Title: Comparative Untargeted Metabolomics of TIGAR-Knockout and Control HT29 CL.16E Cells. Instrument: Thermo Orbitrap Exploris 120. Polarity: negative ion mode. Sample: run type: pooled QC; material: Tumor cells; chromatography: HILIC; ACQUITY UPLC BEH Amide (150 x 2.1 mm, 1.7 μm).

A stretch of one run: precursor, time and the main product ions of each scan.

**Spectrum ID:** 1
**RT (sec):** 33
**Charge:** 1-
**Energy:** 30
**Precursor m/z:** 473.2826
peak_mz RelativeIntensity
473.2816 100
202.0788 14
203.0861 7
61.9883 6
393.2673 3
339.1990 3
135.9449 1
166.0622 1
96.9602 1
80.9651 1
94.9810 1
195.0405 1
311.1672 1
213.0519 1
200.0496 1

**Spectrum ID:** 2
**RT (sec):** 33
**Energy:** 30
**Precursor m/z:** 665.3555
peak_mz RelativeIntensity
665.3546 100
202.0788 63
203.0859 32
73.9295 5
585.4028 4
74.0075 3
340.1690 3
74.0407 2
298.7665 2
208.1335 2

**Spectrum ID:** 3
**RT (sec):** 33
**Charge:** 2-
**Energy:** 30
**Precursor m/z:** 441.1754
peak_mz RelativeIntensity
202.0788 100
203.0855 49
441.1797 46
339.2005 9
201.0696 5
202.1020 5
340.2047 5
279.0851 3
757.4790 3

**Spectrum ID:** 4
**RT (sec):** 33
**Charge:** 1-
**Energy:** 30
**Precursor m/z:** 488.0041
peak_mz RelativeIntensity
442.0108 100
443.0139 50
283.1105 38
361.0463 11
444.0110 10
202.0788 7
362.0492 5
345.0508 4
396.0171 4
203.0863 3

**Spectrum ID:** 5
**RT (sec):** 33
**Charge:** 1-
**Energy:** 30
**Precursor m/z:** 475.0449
peak_mz RelativeIntensity
202.0788 100
457.0348 63
203.0858 57
183.0044 30
291.0332 10
377.0797 10
61.9885 9
330.0760 8
360.0763 7
475.0407 6
290.9967 6
458.0375 5
79.9574 5
69.9704 4
96.9598 4
222.9298 3

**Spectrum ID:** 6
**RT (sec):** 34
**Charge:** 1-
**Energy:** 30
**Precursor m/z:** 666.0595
peak_mz RelativeIntensity
666.0590 100
74.0077 5
202.0788 2
636.0620 1
620.0639 1
203.0858 1
585.3969 1

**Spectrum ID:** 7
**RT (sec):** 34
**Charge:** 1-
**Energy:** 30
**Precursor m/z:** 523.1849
peak_mz RelativeIntensity
523.1848 100
202.0788 40
203.0865 19
255.0626 6
197.9922 4
78.9591 2
317.0179 2
225.0632 2
61.9885 1
165.1982 1
163.1118 1
220.2601 1
459.1755 1
449.8936 1

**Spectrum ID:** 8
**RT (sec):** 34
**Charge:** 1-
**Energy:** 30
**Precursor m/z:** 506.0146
peak_mz RelativeIntensity
202.0788 100
442.0108 65
203.0863 57
183.0053 16
299.1066 12
488.0047 10
138.0197 9
443.0132 8
441.9387 7
276.0091 6
322.0015 6
135.9454 3
222.7467 3
96.9597 3

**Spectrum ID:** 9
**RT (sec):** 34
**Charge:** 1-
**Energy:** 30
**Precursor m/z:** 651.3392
peak_mz RelativeIntensity
202.0788 100
651.3387 69
203.0859 44
571.3817 9
473.2790 7
339.1995 5
135.9448 3

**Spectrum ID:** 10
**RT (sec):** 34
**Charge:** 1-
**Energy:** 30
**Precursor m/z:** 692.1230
peak_mz RelativeIntensity
692.1226 100
648.1327 15
202.0788 8
649.1348 6
473.2823 6
76.9037 5
203.0857 4
465.3023 3
474.2868 2
77.0150 2
265.1478 1
325.1848 1
485.2837 1
488.0653 1
293.1789 1
244.0102 1
462.0713 1
284.0166 1
443.0725 1
466.3098 1
381.2321 1
109.9340 1
429.0565 1
96.9602 1
302.0266 1
636.3624 1
339.1983 1
135.9452 1

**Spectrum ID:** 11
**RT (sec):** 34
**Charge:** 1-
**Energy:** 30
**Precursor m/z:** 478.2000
peak_mz RelativeIntensity
272.0327 100
96.9600 56
202.0788 53
478.1999 25
203.0861 23
273.0369 7
221.0849 6
272.0704 3

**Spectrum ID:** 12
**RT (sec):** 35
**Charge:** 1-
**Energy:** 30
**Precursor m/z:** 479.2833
peak_mz RelativeIntensity
479.2831 100
96.9601 22
202.0788 4
272.0329 3
203.0857 3
273.0365 1
